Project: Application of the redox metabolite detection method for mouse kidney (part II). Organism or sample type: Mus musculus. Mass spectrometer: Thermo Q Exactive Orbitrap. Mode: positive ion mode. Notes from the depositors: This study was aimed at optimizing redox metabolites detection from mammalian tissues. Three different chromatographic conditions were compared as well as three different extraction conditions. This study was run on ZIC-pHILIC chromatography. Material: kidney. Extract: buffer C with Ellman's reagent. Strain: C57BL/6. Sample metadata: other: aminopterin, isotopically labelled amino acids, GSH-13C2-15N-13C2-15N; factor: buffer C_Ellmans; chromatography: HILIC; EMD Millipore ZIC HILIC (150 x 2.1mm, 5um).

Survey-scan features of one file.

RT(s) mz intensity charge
395 187.037 9.8e6 1
395 157.061 7.0e6 1
395 113.000 4.6e6 -
395 204.087 4.1e6 1
395 209.018 2.5e6 1
395 244.092 2.4e6 1
395 232.094 2.3e6 1
395 222.097 2.2e6 1
399 137.046 2.7e6 -
400 244.079 1.7e6 -
405 226.025 3.0e6 1
406 261.144 2.9e6 1
408 170.092 1.6e7 -
409 155.010 3.6e6 -
409 282.119 1.9e6 -
412 148.097 1.8e6 1
412 301.150 1.6e6 -
414 104.071 5.6e6 1
417 127.050 2.1e6 -
418 155.010 6.5e6 1
420 170.092 1.3e8 1
421 616.177 2.3e6 1
421 171.090 1.5e6 -
423 118.086 3.6e7 -
423 130.086 6.4e6 1
423 124.087 6.1e6 1
423 395.097 1.7e6 1
426 304.175 1.3e7 1
426 72.081 2.7e6 1
427 116.071 1.6e6 -
430 350.977 1.6e6 1
435 244.094 1.2e7 1
435 786.165 8.9e6 1
435 284.099 5.3e6 1
435 212.095 4.4e6 -
435 152.057 1.7e6 1
435 348.070 1.4e6 1
435 439.101 1.4e6 1
441 885.134 1.6e6 1
442 394.164 3.7e6 1
442 192.123 1.9e6 1
445 206.045 1.5e6 -
448 116.071 8.6e7 1
448 122.084 8.7e6 -
448 70.065 1.8e6 1
449 556.082 5.7e6 1
449 160.097 4.2e6 1
449 133.061 3.6e6 1
449 115.050 2.1e6 1
449 192.108 2.0e6 -
451 182.081 2.0e7 1
451 165.055 2.9e6 1
451 198.089 2.2e6 1
452 136.076 2.0e6 1
455 189.123 5.3e6 1
457 269.149 1.4e6 1
458 275.160 2.4e6 1
460 219.134 1.6e6 1
463 146.081 5.7e6 1
463 255.133 2.0e6 1
464 143.081 1.3e7 1
464 279.101 1.6e6 1
466 146.117 1.4e6 -
467 376.026 3.8e7 1
467 161.092 6.1e6 -
467 229.154 2.3e6 1
469 147.022 2.2e6 -
469 751.046 1.5e6 1
472 290.159 9.1e6 1
473 304.139 8.1e6 1
473 398.008 7.3e6 1
473 371.113 4.3e6 1
475 162.112 1.4e9 1
475 413.982 1.5e6 1
477 162.121 6.9e6 -
477 162.123 2.6e6 -
477 162.056 2.3e6 -
479 162.106 1.1e7 -
479 162.107 9.5e6 -
479 164.116 7.9e6 1
479 163.109 5.1e6 -
479 244.129 1.4e6 -
479 810.133 1.4e6 1
480 162.058 2.3e6 3
480 162.169 2.2e6 -
482 146.117 3.3e7 1
483 160.133 1.7e8 1
483 694.025 2.3e6 1
485 385.129 1.6e7 1
485 166.053 2.6e6 -
485 198.089 2.1e6 -
486 319.005 1.2e8 1
486 175.108 2.4e7 1
486 637.003 8.1e6 1
486 129.066 3.8e6 1
486 247.128 3.3e6 1
486 300.994 3.2e6 1
486 144.102 1.6e6 -
486 370.172 1.5e6 -
488 340.987 4.3e6 1
